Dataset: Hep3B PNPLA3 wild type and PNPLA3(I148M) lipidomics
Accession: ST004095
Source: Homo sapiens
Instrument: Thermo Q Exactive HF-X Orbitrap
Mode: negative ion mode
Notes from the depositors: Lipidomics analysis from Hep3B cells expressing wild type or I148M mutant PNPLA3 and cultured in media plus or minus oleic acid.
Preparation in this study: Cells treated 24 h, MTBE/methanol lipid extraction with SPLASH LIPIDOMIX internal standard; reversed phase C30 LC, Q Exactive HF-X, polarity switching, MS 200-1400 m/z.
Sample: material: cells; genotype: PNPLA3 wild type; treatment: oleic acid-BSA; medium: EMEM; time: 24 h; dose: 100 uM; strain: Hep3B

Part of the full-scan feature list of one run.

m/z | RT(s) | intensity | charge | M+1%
719.587 | 722 | 8.5e4 | - | -
1519.142 | 722 | 7.3e4 | 1 | 84
962.468 | 722 | 5.7e4 | - | -
407.169 | 722 | 4.8e4 | - | -
219.878 | 722 | 4.7e4 | - | -
762.601 | 723 | 1.9e5 | - | -
1512.097 | 723 | 1.1e5 | - | -
798.525 | 723 | 9.3e4 | - | -
764.923 | 723 | 7.8e4 | - | -
742.632 | 723 | 7.7e4 | - | -
297.162 | 723 | 7.0e4 | - | -
243.160 | 723 | 4.5e4 | - | -
1538.113 | 724 | 1.3e5 | - | -
509.494 | 724 | 6.6e4 | - | -
727.600 | 724 | 5.0e4 | - | -
896.497 | 725 | 1.5e5 | 1 | 38
760.551 | 725 | 1.4e5 | - | -
454.435 | 725 | 5.8e4 | - | -
233.930 | 725 | 5.5e4 | - | -
698.513 | 725 | 4.6e4 | - | -
836.583 | 725 | 2.0e5 | 1 | 62
766.154 | 725 | 8.0e4 | - | -
766.943 | 725 | 7.1e4 | - | -
482.336 | 725 | 6.6e4 | - | -
1496.069 | 725 | 6.6e4 | - | -
772.761 | 725 | 6.5e4 | - | -
760.393 | 725 | 6.3e4 | - | -
796.512 | 726 | 2.5e5 | 1 | 57
902.515 | 726 | 1.8e5 | - | -
848.545 | 726 | 9.1e4 | - | -
970.501 | 726 | 7.2e4 | - | -
864.499 | 726 | 6.5e4 | - | -
759.654 | 726 | 6.1e4 | - | -
715.612 | 727 | 1.0e5 | - | -
1304.049 | 728 | 1.1e5 | 1 | 77
1524.099 | 728 | 6.0e4 | - | -
782.496 | 728 | 5.6e4 | - | -
990.567 | 728 | 5.3e4 | - | -
845.535 | 728 | 5.1e4 | - | -
527.338 | 728 | 3.9e4 | - | -
757.647 | 729 | 2.9e5 | 1 | 75
582.254 | 729 | 1.3e5 | 1 | 42
882.482 | 729 | 1.0e5 | - | -
889.503 | 729 | 7.8e4 | - | -
621.522 | 729 | 6.8e4 | - | -
468.450 | 729 | 6.2e4 | - | -
304.914 | 729 | 5.4e4 | - | -
964.550 | 729 | 4.8e4 | - | -
242.176 | 729 | 4.4e4 | - | -
827.641 | 729 | 3.9e4 | - | -
668.548 | 730 | 3.8e5 | 1 | 43
861.551 | 730 | 3.4e5 | 1 | 77
453.432 | 730 | 1.6e5 | - | -
736.550 | 730 | 1.3e5 | - | -
846.528 | 730 | 1.3e5 | 1 | 63
582.778 | 730 | 1.1e5 | 1 | 59
583.568 | 730 | 9.6e4 | - | -
1120.023 | 730 | 9.5e4 | 1 | 94
788.592 | 730 | 8.8e4 | - | -
952.550 | 730 | 7.5e4 | - | -
214.394 | 731 | 1.7e5 | - | -
1275.796 | 731 | 1.4e5 | 1 | 62
578.437 | 731 | 1.3e5 | - | -
586.627 | 731 | 1.2e5 | - | -
743.595 | 731 | 9.6e4 | - | -
753.569 | 731 | 7.8e4 | - | -
608.507 | 731 | 7.6e4 | - | -
1290.037 | 731 | 6.8e4 | - | -
786.570 | 731 | 5.9e4 | - | -
840.617 | 731 | 5.8e4 | - | -
956.487 | 731 | 5.4e4 | - | -
626.537 | 731 | 4.8e4 | - | -
735.520 | 731 | 2.1e5 | 1 | 37
934.648 | 731 | 1.6e5 | 1 | 68
426.403 | 731 | 6.0e4 | - | -
313.239 | 731 | 5.3e4 | - | -
202.928 | 731 | 5.0e4 | - | -
650.198 | 731 | 4.5e4 | - | -
888.498 | 732 | 1.1e5 | - | -
737.679 | 732 | 9.0e4 | - | -
1122.715 | 733 | 1.5e5 | 1 | 64
570.511 | 733 | 1.4e5 | - | -
863.562 | 733 | 1.1e5 | - | -
523.510 | 733 | 5.8e4 | - | -
805.666 | 734 | 1.0e5 | 1 | 42
964.485 | 734 | 5.4e4 | - | -
638.499 | 735 | 7.7e4 | 1 | 54
897.503 | 735 | 7.0e4 | - | -
474.286 | 735 | 5.5e4 | - | -
930.624 | 735 | 4.9e4 | - | -
904.527 | 735 | 4.5e4 | - | -
763.602 | 736 | 1.7e5 | 1 | 39
248.973 | 736 | 1.6e5 | - | -
249.978 | 736 | 1.5e5 | - | -
880.533 | 736 | 1.2e5 | 1 | 57
860.591 | 736 | 9.0e4 | - | -
212.910 | 736 | 6.7e4 | - | -
227.092 | 736 | 4.6e4 | - | -
212.979 | 737 | 2.7e5 | - | -
485.000 | 737 | 1.0e5 | - | -
965.490 | 737 | 4.6e4 | - | -
877.576 | 737 | 4.0e4 | - | -
831.648 | 737 | 3.9e4 | - | -
875.567 | 738 | 1.5e5 | - | -
903.518 | 738 | 8.9e4 | - | -
970.501 | 738 | 6.8e4 | - | -
684.558 | 738 | 4.4e4 | 1 | 70
815.604 | 738 | 2.4e5 | - | -
859.590 | 738 | 1.3e5 | - | -
228.905 | 738 | 6.9e4 | - | -
207.088 | 738 | 5.8e4 | - | -
795.587 | 738 | 5.7e4 | - | -
661.482 | 738 | 4.6e4 | - | -
827.581 | 739 | 3.5e5 | - | -
825.634 | 739 | 2.5e5 | 1 | 55
299.919 | 739 | 1.3e5 | - | -
271.016 | 739 | 9.8e4 | - | -
1233.783 | 739 | 6.6e4 | 1 | 62
1410.847 | 739 | 6.5e4 | 1 | 65
877.644 | 739 | 4.4e4 | - | -
329.033 | 740 | 1.1e5 | - | -
300.097 | 740 | 7.8e4 | - | -
310.931 | 740 | 5.7e4 | - | -
226.978 | 741 | 2.3e5 | - | -
249.964 | 741 | 1.3e5 | 1 | 27
384.935 | 741 | 4.6e4 | - | -
241.996 | 742 | 9.2e4 | - | -
690.508 | 742 | 6.6e4 | 1 | 39
960.662 | 742 | 5.5e4 | 1 | 65
316.948 | 742 | 5.2e4 | - | -
822.527 | 742 | 4.3e4 | - | -
232.986 | 742 | 4.3e4 | - | -
799.550 | 743 | 3.4e5 | 1 | 64
812.582 | 743 | 3.0e5 | - | -
242.943 | 743 | 1.8e5 | - | -
769.573 | 743 | 1.2e5 | 1 | 57
698.514 | 743 | 8.1e4 | 1 | 46
407.169 | 743 | 6.0e4 | - | -
264.934 | 743 | 4.6e4 | - | -
1249.780 | 743 | 4.6e4 | - | -
755.543 | 744 | 3.8e5 | 1 | 40
827.571 | 745 | 1.4e5 | - | -
724.530 | 745 | 8.2e4 | - | -
762.567 | 746 | 3.1e5 | 1 | 46
905.558 | 746 | 1.1e5 | - | -
598.498 | 746 | 4.9e4 | - | -
511.473 | 746 | 4.5e4 | - | -
834.572 | 746 | 4.4e4 | - | -
1207.768 | 747 | 1.8e5 | 1 | 52
911.574 | 747 | 1.7e5 | - | -
946.580 | 747 | 1.7e5 | 1 | 63
499.436 | 747 | 8.2e4 | - | -
914.536 | 748 | 2.4e5 | - | -
948.593 | 748 | 1.8e5 | - | -
1507.200 | 748 | 9.2e4 | - | -
801.614 | 748 | 3.2e5 | - | -
908.521 | 748 | 3.0e5 | - | -
784.928 | 749 | 3.2e5 | - | -
778.973 | 749 | 3.1e5 | - | -
1614.168 | 749 | 2.0e5 | - | -
1606.125 | 750 | 2.6e5 | 1 | 126
302.829 | 752 | 2.8e5 | - | -
809.593 | 753 | 3.2e5 | - | -
918.555 | 754 | 3.6e5 | - | -
908.627 | 755 | 2.8e5 | - | -
1634.146 | 758 | 2.8e5 | - | -
858.527 | 759 | 3.8e5 | - | -
772.594 | 760 | 3.1e5 | - | -
804.741 | 760 | 2.6e5 | - | -
1659.159 | 760 | 3.7e5 | - | -
824.652 | 760 | 2.5e5 | - | -
886.609 | 761 | 2.8e5 | - | -
831.147 | 762 | 3.7e5 | - | -
207.899 | 762 | 2.6e5 | - | -
207.654 | 763 | 3.3e5 | - | -
961.552 | 763 | 3.2e5 | - | -
822.565 | 763 | 2.4e5 | - | -
207.904 | 764 | 2.7e5 | - | -
847.583 | 765 | 2.6e5 | - | -
1684.168 | 766 | 2.2e5 | 1 | 139
966.566 | 766 | 2.0e5 | - | -
1434.053 | 767 | 3.5e5 | 1 | 132
1649.159 | 767 | 2.1e5 | 1 | 134
840.568 | 767 | 1.8e5 | - | -
748.528 | 768 | 3.6e5 | - | -
963.628 | 768 | 2.8e5 | - | -
716.172 | 768 | 2.6e5 | - | -
888.576 | 768 | 2.1e5 | - | -
481.463 | 769 | 1.3e5 | - | -
792.578 | 770 | 3.9e5 | - | -
1640.186 | 770 | 1.6e5 | - | -
860.592 | 772 | 2.8e5 | - | -
742.414 | 773 | 2.5e5 | - | -
1596.120 | 773 | 1.9e5 | 1 | 119
481.332 | 773 | 1.5e5 | - | -
826.501 | 773 | 2.1e5 | - | -
906.623 | 773 | 1.8e5 | - | -
741.265 | 774 | 1.9e5 | - | -
878.513 | 775 | 3.3e5 | - | -
749.488 | 775 | 3.3e5 | - | -
281.249 | 775 | 2.5e5 | - | -
828.575 | 775 | 2.2e5 | - | -
737.672 | 776 | 3.4e5 | - | -
781.560 | 776 | 1.9e5 | - | -
582.529 | 777 | 3.2e5 | - | -
439.416 | 777 | 2.1e5 | - | -
453.431 | 777 | 1.9e5 | - | -
701.584 | 777 | 1.6e5 | - | -
818.593 | 778 | 3.3e5 | - | -
1533.076 | 779 | 1.6e5 | - | -
649.514 | 780 | 2.4e5 | - | -
303.233 | 781 | 2.4e5 | - | -
481.332 | 781 | 2.3e5 | - | -
731.622 | 781 | 1.9e5 | - | -
425.400 | 782 | 1.8e5 | - | -
761.388 | 783 | 3.8e5 | - | -
850.501 | 783 | 3.8e5 | 1 | 43
1484.068 | 783 | 2.3e5 | - | -
710.650 | 783 | 2.2e5 | - | -
747.617 | 784 | 3.9e5 | - | -
913.582 | 784 | 3.5e5 | 1 | 69
891.588 | 784 | 2.0e5 | - | -
766.411 | 785 | 3.0e5 | - | -
664.514 | 785 | 2.8e5 | - | -
1075.885 | 785 | 2.0e5 | - | -
709.647 | 786 | 3.3e5 | - | -
473.283 | 786 | 2.3e5 | - | -
784.512 | 786 | 2.0e5 | - | -
801.612 | 786 | 1.7e5 | - | -
808.589 | 786 | 8.8e4 | - | -
719.533 | 786 | 1.3e5 | - | -
826.561 | 787 | 2.4e5 | 1 | 63
786.529 | 788 | 9.5e4 | - | -
935.539 | 788 | 7.1e4 | - | -
1327.812 | 789 | 2.0e5 | 1 | 58
900.585 | 789 | 1.5e5 | - | -
828.576 | 789 | 1.5e5 | - | -
961.553 | 789 | 7.5e4 | - | -
907.626 | 789 | 6.8e4 | - | -
843.538 | 790 | 2.3e5 | - | -
1590.166 | 790 | 1.1e5 | 1 | 91
207.088 | 790 | 7.7e4 | - | -
846.548 | 790 | 7.1e4 | - | -
944.573 | 790 | 6.9e4 | - | -
1618.190 | 790 | 6.1e4 | - | -
704.523 | 791 | 1.6e5 | 1 | 50
866.582 | 791 | 1.1e5 | - | -
1616.182 | 791 | 1.0e5 | - | -
802.614 | 791 | 9.8e4 | - | -
827.630 | 791 | 7.9e4 | - | -
1044.856 | 791 | 7.6e4 | - | -
1564.149 | 791 | 6.9e4 | - | -
1575.139 | 791 | 5.4e4 | - | -
804.155 | 791 | 5.3e4 | - | -
924.594 | 792 | 1.6e5 | - | -
830.500 | 792 | 1.3e5 | - | -
940.551 | 792 | 1.3e5 | 1 | 61
966.566 | 793 | 2.0e5 | 1 | 67
214.135 | 793 | 1.4e5 | - | -
906.623 | 793 | 1.0e5 | - | -
859.620 | 793 | 1.0e5 | - | -
874.571 | 793 | 9.1e4 | - | -
838.598 | 793 | 7.3e4 | - | -
761.517 | 793 | 7.0e4 | - | -
1592.176 | 793 | 6.7e4 | - | -
748.570 | 793 | 6.1e4 | - | -
207.648 | 793 | 4.8e4 | - | -
727.601 | 793 | 4.2e4 | - | -
1617.186 | 794 | 9.6e4 | - | -
904.529 | 794 | 7.5e4 | - | -
219.878 | 794 | 5.2e4 | - | -
207.653 | 794 | 5.1e4 | - | -
484.446 | 794 | 4.1e4 | - | -
221.154 | 794 | 6.1e4 | - | -
271.228 | 794 | 6.1e4 | - | -
1002.520 | 794 | 4.5e4 | - | -
810.571 | 794 | 4.0e4 | - | -
863.566 | 795 | 2.4e5 | - | -
1503.121 | 795 | 1.2e5 | 1 | 59
857.532 | 795 | 1.1e5 | - | -
826.501 | 795 | 9.4e4 | 1 | 65
772.577 | 795 | 6.6e4 | - | -
297.153 | 795 | 6.4e4 | - | -
455.411 | 795 | 6.3e4 | - | -
1565.155 | 795 | 6.3e4 | - | -
1532.082 | 795 | 6.0e4 | - | -
248.953 | 795 | 5.0e4 | - | -
765.527 | 795 | 4.6e4 | - | -
748.617 | 795 | 4.2e4 | - | -
878.514 | 796 | 3.5e5 | 1 | 46
1379.842 | 796 | 2.5e5 | 1 | 60
1486.082 | 796 | 1.2e5 | 1 | 113
1530.137 | 796 | 1.0e5 | - | -
748.467 | 796 | 8.3e4 | - | -
736.683 | 796 | 7.8e4 | - | -
1017.838 | 796 | 6.7e4 | 1 | 65
823.623 | 796 | 4.9e4 | - | -
462.323 | 796 | 4.7e4 | - | -
787.533 | 796 | 4.1e4 | - | -
872.498 | 797 | 3.0e5 | 1 | 37
815.605 | 797 | 2.1e5 | - | -
853.644 | 797 | 2.0e5 | - | -
762.600 | 797 | 2.0e5 | - | -
946.501 | 797 | 1.1e5 | 1 | 49
940.486 | 797 | 1.1e5 | 1 | 56
742.178 | 797 | 9.4e4 | - | -
736.585 | 797 | 8.5e4 | - | -
1596.119 | 797 | 6.8e4 | 1 | 87
1028.538 | 797 | 6.4e4 | - | -
855.645 | 797 | 4.5e4 | - | -
1192.757 | 798 | 2.1e5 | 1 | 63
860.590 | 798 | 8.1e4 | - | -
798.528 | 798 | 7.6e4 | - | -
233.930 | 798 | 7.0e4 | - | -
719.587 | 798 | 6.7e4 | - | -
751.546 | 798 | 6.0e4 | - | -
737.675 | 798 | 5.6e4 | - | -
486.997 | 798 | 4.6e4 | - | -
924.510 | 798 | 4.6e4 | - | -
803.566 | 799 | 1.8e5 | - | -
1045.861 | 799 | 5.0e4 | - | -
888.541 | 799 | 4.2e4 | - | -
839.563 | 800 | 1.4e5 | - | -
1221.786 | 800 | 5.6e4 | - | -
232.931 | 800 | 5.0e4 | - | -
269.212 | 800 | 4.0e4 | - | -
915.598 | 801 | 3.4e5 | 1 | 52
801.573 | 801 | 3.3e5 | - | -
854.646 | 801 | 1.1e5 | - | -
957.570 | 801 | 3.2e5 | 1 | 58
862.598 | 801 | 1.3e5 | - | -
1025.557 | 801 | 1.0e5 | 1 | 40
803.628 | 801 | 9.8e4 | - | -
800.561 | 801 | 8.4e4 | - | -
764.524 | 801 | 7.0e4 | - | -
901.586 | 801 | 6.9e4 | - | -
511.473 | 801 | 5.6e4 | - | -
869.561 | 801 | 5.6e4 | - | -
1019.538 | 801 | 5.5e4 | - | -
1093.542 | 801 | 4.8e4 | - | -
312.172 | 801 | 4.6e4 | - | -
221.878 | 801 | 4.4e4 | - | -
212.979 | 802 | 2.8e5 | - | -
840.575 | 802 | 1.4e5 | 1 | 47
842.591 | 802 | 9.1e4 | - | -
811.579 | 802 | 8.8e4 | 1 | 72
843.593 | 803 | 9.7e4 | - | -
690.530 | 803 | 7.0e4 | - | -
645.449 | 803 | 5.0e4 | - | -
356.144 | 803 | 4.9e4 | - | -
686.574 | 803 | 4.6e4 | - | -
819.641 | 803 | 3.9e4 | - | -
829.596 | 804 | 1.8e5 | - | -
1345.797 | 804 | 1.0e5 | 1 | 50
873.670 | 804 | 9.2e4 | 1 | 65
650.517 | 804 | 8.3e4 | - | -
622.541 | 804 | 7.8e4 | 1 | 45
777.636 | 805 | 1.4e5 | 1 | 42
842.533 | 805 | 1.2e5 | - | -
825.635 | 805 | 7.6e4 | - | -
629.444 | 805 | 4.7e4 | - | -
344.979 | 806 | 8.3e4 | - | -
822.527 | 806 | 7.3e4 | 1 | 42
1269.749 | 806 | 4.0e4 | 1 | 62
877.582 | 807 | 8.4e4 | 1 | 83
827.589 | 807 | 5.6e4 | - | -
863.602 | 808 | 6.6e4 | - | -
1218.734 | 808 | 5.8e4 | 1 | 63
1353.825 | 809 | 2.2e5 | 1 | 75
1034.554 | 809 | 6.6e4 | - | -
848.544 | 809 | 4.8e4 | 1 | 74
1030.705 | 811 | 1.4e5 | 1 | 67
1454.874 | 811 | 8.9e4 | 1 | 79
904.620 | 812 | 1.2e5 | 1 | 52
786.611 | 812 | 5.7e4 | 1 | 55
1008.539 | 812 | 5.0e4 | - | -
704.524 | 813 | 1.5e5 | 1 | 48
611.490 | 813 | 5.7e4 | - | -
655.496 | 814 | 1.1e5 | 1 | 39
1192.715 | 814 | 8.8e4 | 1 | 53
723.486 | 814 | 8.3e4 | 1 | 28
674.514 | 815 | 8.5e4 | - | -
948.551 | 815 | 5.6e4 | - | -
1078.726 | 815 | 5.6e4 | 1 | 58
762.566 | 816 | 3.5e5 | 1 | 52
915.598 | 817 | 3.5e5 | 1 | 42
1251.794 | 817 | 1.9e5 | 1 | 75
827.564 | 817 | 3.9e4 | - | -
1066.673 | 818 | 1.6e5 | 1 | 49
862.558 | 818 | 1.3e5 | 1 | 44
954.569 | 818 | 1.3e5 | - | -
510.497 | 818 | 5.1e4 | - | -
892.532 | 818 | 4.2e4 | - | -
824.543 | 819 | 1.8e5 | 1 | 50
874.609 | 819 | 1.4e5 | 1 | 49
941.612 | 819 | 7.1e4 | - | -
847.617 | 819 | 6.9e4 | - | -
678.530 | 819 | 5.6e4 | - | -
928.532 | 819 | 4.7e4 | - | -
867.518 | 819 | 4.6e4 | - | -
